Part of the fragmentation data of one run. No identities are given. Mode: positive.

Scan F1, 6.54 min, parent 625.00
strong (>30%): 359.1854 373.2176 134.0604 329.1370 152.0691 389.1467 313.1059 115.0545 151.0632 91.0545 219.1380 254.1908 244.2068 280.2059 499.2685
medium (5-30%): 105.0341 252.1752 105.0690 256.2061 128.0621 605.3474 418.3315 258.2223 145.1017 461.2717 360.1895 270.2231 127.0540 131.0851 119.0859 247.1696 240.1753 279.0940 173.1326 201.0482 565.3563

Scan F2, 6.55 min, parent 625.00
strong (>30%): 373.2177 359.1858 134.0605 152.0692 151.0625 418.3317 499.2684 244.2064 252.1758
medium (5-30%): 115.0543 389.1471 173.0504 329.1364 254.1908 91.0547 280.2066 219.1381 256.2059 128.0617 275.1648 258.2222 201.0470 461.2699 279.0934 270.2221 313.1046 112.1119 105.0689 374.2221 105.0340 145.1012 565.3549 119.0856 605.3459 127.0539 84.9600

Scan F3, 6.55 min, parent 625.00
strong (>30%): 373.2177 134.0604 152.0696 151.0625
medium (5-30%): 359.1858 418.3315 499.2682 244.2062 252.1747 115.0544 275.1654 254.1910 374.2219 333.1672 173.0461 389.1463 279.0935 91.0542 461.2717 258.2221 112.1121 105.0681 201.0469 565.3550 256.2065 84.9600 351.2158 280.2070 270.2221 423.1656 621.4019 461.1427 119.0858 240.1752 128.0616 245.1151

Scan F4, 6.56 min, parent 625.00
strong (>30%): 373.2184 134.0604 152.0694 151.0632
medium (5-30%): 333.1683 173.0483 374.2218 418.3321 275.1647 252.1749 115.0547 254.1909 461.2704 244.2064 499.2673 279.0938 201.0472 359.1859 621.4009 565.3545 258.2219 84.9600 270.2213 423.1660 91.0549 461.1417 105.0685 609.3822 245.1147 119.0859 351.2165 387.1958 128.0621 112.1122 371.1828 447.2921

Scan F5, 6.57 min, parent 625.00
strong (>30%): 373.2191
medium (5-30%): 151.0631 152.0695 333.1689 134.0603 374.2228 173.0474 254.1912 447.2907 423.1664 279.0937 245.1162 461.2711 201.0474 317.2186 84.9603 565.3546 258.2219 252.1753 270.2223 115.0543 242.1911 609.3808 621.4007 272.2372 91.0544 119.0858 485.2851 391.2091 387.1996 461.1426 266.1907 128.0620 275.1640 499.2701 256.2062

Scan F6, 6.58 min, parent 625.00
strong (>30%): 373.2190
medium (5-30%): 151.0631 152.0692 374.2224 333.1692 134.0603 173.0465 447.2921 254.1911 423.1666 201.0473 279.0932 461.2711 245.1151 84.9600 317.2186 270.2222 391.2096 565.3542 609.3820 252.1752 272.2377 387.1976 242.1894 258.2220 266.1909 91.0548 115.0545
weak (<5%): 461.1404 128.0621 119.0855 105.0685 133.1002 222.1267 240.1751 207.0664

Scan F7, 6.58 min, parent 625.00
strong (>30%): 373.2191
medium (5-30%): 151.0634 152.0695 374.2231 134.0602 173.0459 447.2928 423.1660 254.1913 391.2083 245.1156 333.1689 84.9601 279.0938 461.2706 201.0469 258.2213 387.1968 565.3552
weak (<5%): 272.2372 609.3831 416.3163 270.2220 461.1426 242.1911 91.0547 266.1902 172.1705 222.1279 115.0540 317.2184 252.1749 145.1007 119.0861 133.0537 375.2240

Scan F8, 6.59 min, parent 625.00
strong (>30%): 373.2195
medium (5-30%): 151.0632 152.0698 374.2232 447.2924 173.0459 134.0604 423.1659 254.1915 245.1150 416.3153 391.2085 201.0471 461.2704 279.0943 222.1293 461.1420 84.9600
weak (<5%): 282.2224 242.1904 270.2221 266.1915 258.2218 252.1748 565.3553 115.0544 272.2373 387.1996 91.0547 265.1080 268.2072 609.3812 375.2231 333.1676 133.0535 105.0697

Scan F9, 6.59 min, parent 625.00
strong (>30%): 373.2198
medium (5-30%): 151.0632 152.0697 374.2236 447.2920 173.0462 134.0606 423.1665 461.1432 254.1916 245.1153 222.1287 416.3161 461.2714 282.2227 201.0478 279.0939 84.9600 242.1907
weak (<5%): 391.2102 258.2227 252.1760 115.0543 270.2215 265.1065 133.0542 266.1911 375.2244 91.0544 469.3312 609.3831 272.2370 128.0620 333.2066 268.2065 207.0662

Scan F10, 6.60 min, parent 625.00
strong (>30%): 373.2198
medium (5-30%): 151.0633 152.0701 374.2234 447.2925 173.0464 134.0603 423.1672 245.1160 200.2014 282.2229 469.3300 115.0548 461.1426 222.1293 279.0939 461.2719 254.1922 252.1760 201.0478 127.0550
weak (<5%): 84.9602 416.3156 258.2220 333.2055 236.1438 270.2215 133.0537 242.1907 265.1067 91.0549 272.2374 375.2249 119.0859 609.3815 128.0613

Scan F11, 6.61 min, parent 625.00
strong (>30%): 373.2196
medium (5-30%): 151.0632 152.0699 374.2235 447.2930 469.3315 173.0471 134.0605 200.2015 245.1161 423.1661 115.0545 127.0544 252.1758 333.2068 487.3412 236.1438 201.0474 461.1424 461.2713 279.0945 254.1911 451.3204
weak (<5%): 222.1283 272.2378 258.2220 84.9602 91.0549 282.2227 470.3353 270.2216 541.2495 133.0533 205.1591 485.2825 609.3794

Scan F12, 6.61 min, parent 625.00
strong (>30%): 373.2198
medium (5-30%): 469.3309 151.0631 447.2923 152.0698 374.2233 173.0471 487.3408 134.0602 115.0543 127.0542 451.3199 423.1659 236.1440 200.2015 245.1162 470.3346 252.1754 461.2713 525.2646 333.2065 272.2379 485.2802 541.2493 205.1593 254.1913 84.9601 201.0470
weak (<5%): 609.3784 91.0544 279.0947 270.2223 601.3719 258.2216 133.0532 619.3852

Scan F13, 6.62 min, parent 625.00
strong (>30%): 373.2200
medium (5-30%): 469.3317 447.2936 151.0632 374.2232 152.0692 173.0469 487.3418 236.1440 451.3211 423.1661 115.0547 525.2655 245.1158 470.3352 134.0602 127.0542 272.2381 461.2712 541.2500 485.2772 252.1761 254.1912 279.0943 205.1593 333.2065 91.0547 84.9601 266.1920 601.3742 200.2018 201.0468 609.3782 270.2219
weak (<5%): 258.2223 448.2964

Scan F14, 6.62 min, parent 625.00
strong (>30%): 373.2195
medium (5-30%): 447.2932 469.3312 151.0632 374.2230 173.0466 152.0689 487.3413 423.1662 525.2656 236.1441 245.1160 451.3204 461.2720 272.2375 134.0601 254.1905 485.2768 470.3355 541.2486 115.0545 279.0947 127.0541 252.1762 266.1908 201.0475 84.9598 205.1591 91.0543 609.3810 448.2955 601.3737 270.2224 258.2218
weak (<5%): 503.2869 288.1942

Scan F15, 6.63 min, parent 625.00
strong (>30%): 373.2192 447.2928
medium (5-30%): 151.0631 469.3311 173.0462 374.2220 152.0684 423.1663 245.1156 525.2654 461.2711 599.1738 254.1907 236.1439 272.2378 288.1937 266.1905 487.3403 201.0474 134.0599 485.2770 84.9599 448.2961 279.0935 115.0542 270.2221 451.3191 609.3787 121.1014 252.1754 145.1006 470.3350 258.2215 127.0537 417.2445 91.0542

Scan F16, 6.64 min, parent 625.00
strong (>30%): 373.2197 447.2932 599.1747
medium (5-30%): 151.0631 173.0461 374.2233 461.2723 152.0688 423.1655 266.1930 469.3319 254.1912 245.1151 272.2379 288.1942 448.2968 201.0476 279.0945 84.9605 134.0602 236.1441 600.1778 389.1949 525.2659 91.0546 329.1375 270.2227 115.0546 121.1011 238.1597 485.2847 252.1759 105.0335 417.2457 105.0654 128.0625

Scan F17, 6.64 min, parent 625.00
strong (>30%): 373.2198 447.2935 599.1744
medium (5-30%): 151.0635 461.2721 329.1370 254.1912 173.0461 152.0683 374.2223 448.2972 105.0342 600.1785 389.1942 266.1920 279.0938 423.1670 201.0469 245.1158 84.9600 272.2377 417.2434 288.1937 115.0551 134.0606 91.0547 238.1602 252.1755 105.0676 469.3299 121.1012 236.1447 128.0622 270.2218 511.3404 485.2805

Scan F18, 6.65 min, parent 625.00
strong (>30%): 447.2932 373.2195 599.1746 303.1691 329.1370
medium (5-30%): 461.2722 151.0634 152.0676 448.2975 214.0690 389.1942 254.1916 279.0951 105.0337 600.1780 201.0474 374.2235 417.2448 208.1128 266.1916 272.2386 128.0618 173.0466 115.0545 84.9599 91.0543 238.1594 270.2222 252.1753 105.0699 423.1662 119.0858 209.1186 134.0599 268.2061 485.2826

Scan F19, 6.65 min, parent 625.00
strong (>30%): 447.2932 303.1688 373.2192 214.0694 599.1738 329.1371 208.1126
medium (5-30%): 461.2710 448.2970 152.0673 151.0623 417.2462 254.1910 304.1727 105.0342 201.0476 389.1943 279.0936 272.2385 209.1178 84.9599 128.0615 270.2221 91.0546 115.0543 252.1753 238.1602 600.1777 374.2229 134.0605 105.0690 258.2221 266.1908 268.2057 609.3810 141.0700

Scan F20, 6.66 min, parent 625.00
strong (>30%): 303.1684 447.2928 208.1129 214.0688
medium (5-30%): 373.2184 304.1718 461.2709 329.1367 448.2966 152.0667 417.2459 209.1182 151.0615 599.1743 254.1916 272.2374 193.0898 279.0945 201.0469 84.9599 270.2219 115.0540 91.0545 128.0620 199.0449 105.0337 389.1938 469.3297 268.2070 119.0861 238.1598 252.1754 215.0720 309.1322 165.0684 485.2857

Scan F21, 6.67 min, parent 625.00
strong (>30%): 303.1687 447.2931 208.1127
medium (5-30%): 214.0693 304.1722 373.2184 448.2968 209.1170 461.2725 272.2375 469.3306 152.0665 193.0893 417.2449 485.2881 151.0617 254.1911 329.1370 165.0697 270.2215
weak (<5%): 279.0938 201.0469 84.9599 199.0454 207.1051 115.0545 487.3417 128.0622 215.0732 609.3812 91.0546 252.1752 119.0855 541.2532 266.1923 105.0701

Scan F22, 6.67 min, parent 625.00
strong (>30%): 303.1687 208.1128 447.2932
medium (5-30%): 214.0693 304.1719 209.1165 448.2969 485.2879 469.3315 272.2379 193.0889 373.2179 461.2718 152.0660 417.2454 165.0705 254.1919 207.1052 151.0624 487.3429 201.0474
weak (<5%): 84.9601 279.0950 270.2216 451.3204 115.0550 222.1285 199.0460 128.0619 541.2510 91.0549 609.3806 486.2923 470.3356 105.0699 119.0856

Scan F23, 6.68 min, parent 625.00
strong (>30%): 303.1684 208.1124 447.2929
medium (5-30%): 485.2870 214.0690 448.2963 209.1162 469.3304 272.2374 304.1715 193.0891 152.0665 373.2160 165.0704 461.2708 207.1045 417.2446 487.3407 254.1907 151.0618 222.1285 486.2901 451.3190 279.0937 201.0474 192.0814 84.9601 409.2732 270.2214
weak (<5%): 541.2491 609.3806 119.0858 470.3340 205.1590 238.1596 115.0546

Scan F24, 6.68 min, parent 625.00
strong (>30%): 208.1126 447.2932 303.1685
medium (5-30%): 485.2883 448.2965 209.1162 272.2377 193.0896 469.3304 214.0690 165.0702 152.0657 373.2181 207.1053 461.2716 417.2459 304.1721 151.0625 486.2912 222.1286 279.0943 201.0470 487.3406 254.1911 192.0819 84.9601 409.2740 270.2217 451.3203
weak (<5%): 541.2513 119.0859 191.0748 115.0546 449.2994 205.1598 389.1947

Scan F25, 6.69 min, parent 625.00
strong (>30%): 447.2933 208.1127
medium (5-30%): 303.1686 448.2969 485.2881 209.1161 193.0893 272.2375 152.0664 151.0627 165.0706 469.3307 207.1053 461.2717 417.2467 373.2157 214.0690 486.2914 222.1280 201.0475
weak (<5%): 192.0820 270.2217 279.0946 84.9601 254.1916 409.2740 389.1938 487.3417 134.0604 449.3004 119.0864 115.0542 242.1907 240.1755 304.1722 451.3192

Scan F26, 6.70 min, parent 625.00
strong (>30%): 447.2931 208.1124
medium (5-30%): 448.2964 485.2887 209.1168 193.0893 152.0670 303.1681 165.0701 151.0629 272.2375 469.3306 417.2453 373.2154 461.2719 207.1046
weak (<5%): 279.0940 222.1284 201.0473 389.1955 84.9602 134.0601 270.2220 486.2911 254.1913 242.1908 449.2980 252.1753 240.1749 409.2743 463.2656 119.0859 115.0543 487.3420 451.3194 371.1993

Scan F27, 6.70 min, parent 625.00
strong (>30%): 447.2932
medium (5-30%): 208.1125 448.2966 469.3311 485.2886 152.0677 461.2716 417.2455 209.1171 487.3411 193.0891 151.0625
weak (<5%): 272.2381 373.2155 279.0945 201.0477 451.3208 205.1600 165.0706 242.1908 407.2050 449.3008 84.9603 134.0605 389.1945 470.3352 207.1054 254.1916 371.2009 252.1761 270.2221 145.1008 187.1486 91.0546 105.0702 119.0857

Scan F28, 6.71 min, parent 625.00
strong (>30%): 447.2934 469.3316
medium (5-30%): 448.2971 208.1127 487.3419 451.3212 470.3354 205.1593 152.0690 552.2408 601.3729 417.2464 591.3683 187.1485 485.2885
weak (<5%): 223.1692 407.2053 373.2097 242.1912 461.2725 272.2378 488.3462 433.3111 449.2989 134.0604 231.1387 175.1471 619.3832 151.0614 119.0860 145.1012 201.0472 389.1945 552.7415 609.3793 147.1170

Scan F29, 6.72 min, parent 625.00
strong (>30%): 447.2935 469.3317 487.3421
medium (5-30%): 451.3212 470.3354 448.2968 205.1592 601.3739 591.3687 552.2405 223.1695 488.3459 152.0694 433.3105 231.1387 619.3846 187.1484 609.3785 452.3241 552.7428 208.1127 175.1475 602.3780
weak (<5%): 242.1908 592.3719 145.1012 441.3372 573.3594 471.3392 134.0605 373.2078 203.1430 449.2996 417.2449 147.1170 119.0862

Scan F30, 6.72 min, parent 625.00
strong (>30%): 469.3320 447.2935 487.3428 451.3211 470.3352
medium (5-30%): 601.3742 448.2971 205.1593 591.3689 488.3463 223.1694 433.3109 619.3851 231.1388 552.2405 152.0694 609.3797 452.3246 187.1483 602.3772 175.1478 552.7430 592.3727 471.3399 203.1438 573.3613 441.3369 147.1170 145.1015
weak (<5%): 409.3082 119.0859 213.1285 373.2060 242.1916 415.2999 620.3884

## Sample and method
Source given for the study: cover crops
Preparation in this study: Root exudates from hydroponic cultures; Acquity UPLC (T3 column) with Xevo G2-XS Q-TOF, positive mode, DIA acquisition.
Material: root exudate
Method: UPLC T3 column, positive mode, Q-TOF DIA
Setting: hydroponic
Project: CoverCrop RootExudates LCMS/MS DIA
